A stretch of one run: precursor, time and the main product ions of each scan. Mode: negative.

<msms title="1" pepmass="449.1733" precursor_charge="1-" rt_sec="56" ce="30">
<mz>59.0138 61.9886 87.0090 328.7715</mz>
<intensity>100 60 60 35</intensity>
</msms>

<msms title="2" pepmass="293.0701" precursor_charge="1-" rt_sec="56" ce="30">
<mz>252.9568 221.1542 121.8766 120.9857</mz>
<intensity>100 45 36 36</intensity>
</msms>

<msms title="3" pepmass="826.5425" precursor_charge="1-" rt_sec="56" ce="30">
<mz>682.4815 458.6959 229.5961 385.9763 109.6494</mz>
<intensity>100 87 86 78 75</intensity>
</msms>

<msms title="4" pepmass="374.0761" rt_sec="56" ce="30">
<mz>358.0143 61.9882 225.0089 59.0139 226.0093 359.0149</mz>
<intensity>100 53 14 11 11 6</intensity>
</msms>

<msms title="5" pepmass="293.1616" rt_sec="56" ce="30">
<mz>236.1042 221.1552 193.1603 249.1866 252.9577 61.0672 59.0136 127.0613 162.9965</mz>
<intensity>100 96 67 45 24 18 18 16 15</intensity>
</msms>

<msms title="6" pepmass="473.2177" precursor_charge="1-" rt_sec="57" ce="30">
<mz>59.0139</mz>
<intensity>100</intensity>
</msms>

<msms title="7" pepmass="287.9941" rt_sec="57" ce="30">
<mz>59.0138 227.9735 203.9751</mz>
<intensity>100 16 11</intensity>
</msms>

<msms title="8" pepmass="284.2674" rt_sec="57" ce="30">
<mz>59.0138 284.2681 225.0076 256.8329</mz>
<intensity>100 93 16 10</intensity>
</msms>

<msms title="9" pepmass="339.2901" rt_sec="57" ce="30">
<mz>339.2927 59.0138 94.0433 52.9943 101.1091</mz>
<intensity>100 45 13 12 12</intensity>
</msms>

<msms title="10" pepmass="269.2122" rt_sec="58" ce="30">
<mz>269.2127 59.0139</mz>
<intensity>100 34</intensity>
</msms>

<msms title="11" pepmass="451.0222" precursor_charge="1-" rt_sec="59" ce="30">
<mz>284.9745 358.9913 61.9883 59.0140 418.9547 235.7606 433.0134 97.0668 160.2071</mz>
<intensity>100 89 79 78 58 54 49 47 43</intensity>
</msms>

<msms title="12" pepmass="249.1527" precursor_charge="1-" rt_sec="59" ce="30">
<mz>56.9124 178.7253 138.7493 73.3517 70.1380 73.3572 150.1643 98.9495</mz>
<intensity>100 90 88 86 86 84 83 81</intensity>
</msms>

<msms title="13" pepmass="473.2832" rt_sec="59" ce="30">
<mz>59.0139 473.2832</mz>
<intensity>100 3</intensity>
</msms>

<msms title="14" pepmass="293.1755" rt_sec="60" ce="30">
<mz>236.1054 221.1545 293.1757 193.1598 220.1473 249.1854 71.0138 132.9961 192.1146 59.0138 245.8977 65.9047 275.0727</mz>
<intensity>100 84 30 29 23 19 7 5 4 4 3 3 3</intensity>
</msms>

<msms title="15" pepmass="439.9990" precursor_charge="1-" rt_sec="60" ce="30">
<mz>61.9882 63.9413 87.0597 338.8656</mz>
<intensity>100 14 13 13</intensity>
</msms>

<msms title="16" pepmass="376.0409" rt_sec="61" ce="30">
<mz>360.0112 358.9947 59.0139 284.9743 61.9884 294.1784</mz>
<intensity>100 51 30 28 23 11</intensity>
</msms>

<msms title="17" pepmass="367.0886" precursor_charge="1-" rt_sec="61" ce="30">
<mz>367.0889 351.0585 59.0137 80.0013 207.0128</mz>
<intensity>100 12 8 3 3</intensity>
</msms>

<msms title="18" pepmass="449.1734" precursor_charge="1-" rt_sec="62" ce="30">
<mz>61.9883 59.0140 87.0088 113.0607 225.0071 272.1907 72.9952</mz>
<intensity>100 59 55 47 38 35 35</intensity>
</msms>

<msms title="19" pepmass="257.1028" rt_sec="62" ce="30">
<mz>257.1058 59.0139 87.0086 153.0921 112.1540 204.0087 54.9983</mz>
<intensity>100 50 41 37 28 27 23</intensity>
</msms>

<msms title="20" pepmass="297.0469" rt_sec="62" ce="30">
<mz>297.0482 163.0341 177.0492 201.2389 121.0289 258.1641 112.0149</mz>
<intensity>100 56 31 20 19 17 15</intensity>
</msms>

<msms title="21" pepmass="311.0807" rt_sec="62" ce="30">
<mz>293.0699 219.9030 59.0137</mz>
<intensity>100 10 9</intensity>
</msms>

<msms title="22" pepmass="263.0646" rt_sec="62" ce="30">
<mz>263.0652 116.0505 152.0488 166.0712 78.9948</mz>
<intensity>100 67 17 12 10</intensity>
</msms>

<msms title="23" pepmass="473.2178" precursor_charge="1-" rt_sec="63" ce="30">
<mz>59.0139</mz>
<intensity>100</intensity>
</msms>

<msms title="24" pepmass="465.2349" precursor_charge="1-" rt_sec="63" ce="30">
<mz>465.2334 61.9880 229.0798 87.0087 99.0455 113.0605</mz>
<intensity>100 42 24 24 23 22</intensity>
</msms>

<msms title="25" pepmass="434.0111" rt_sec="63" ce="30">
<mz>374.2448 285.9748 59.0138 284.9735 434.0158 61.9883 374.3338 87.0090 178.8400 417.9807</mz>
<intensity>100 11 9 7 6 3 2 1 1 1</intensity>
</msms>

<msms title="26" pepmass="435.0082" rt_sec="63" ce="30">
<mz>374.2447 375.2481 59.0138 286.9713 435.0107 284.9751 61.9882 87.0090 285.9731 286.7561 282.9882 57.0344 113.0612 374.1969</mz>
<intensity>100 32 10 10 7 4 3 2 2 2 2 1 1 1</intensity>
</msms>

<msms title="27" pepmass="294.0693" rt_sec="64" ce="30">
<mz>294.0714 236.1055 221.1527 222.1585 59.0140 237.1087 194.1626 249.1857 250.1906 61.9884 220.1468</mz>
<intensity>100 35 35 14 14 13 11 9 8 7 7</intensity>
</msms>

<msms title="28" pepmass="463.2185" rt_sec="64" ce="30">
<mz>59.0139 87.0090 217.0038 61.9883 155.9388</mz>
<intensity>100 91 86 78 44</intensity>
</msms>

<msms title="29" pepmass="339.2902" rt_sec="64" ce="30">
<mz>339.2931 163.0339 59.0140 295.2664 110.0745 68.0764</mz>
<intensity>100 29 26 14 12 11</intensity>
</msms>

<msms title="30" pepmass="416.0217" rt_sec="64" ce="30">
<mz>59.0139 171.0256 369.8956 409.6658</mz>
<intensity>100 8 8 8</intensity>
</msms>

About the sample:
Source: Caenorhabditis elegans
Mass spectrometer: Thermo Orbitrap ID-X Tribrid
Sample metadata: medium: NGM plates with OP50, 51 mM NaCl; method: negative mode lipidomics, C18; time: day 1 adult; material: whole worms (day 1 adults); genotype: osm-8(dr170) mutant; sample source: C.Elegans tissue
Dataset: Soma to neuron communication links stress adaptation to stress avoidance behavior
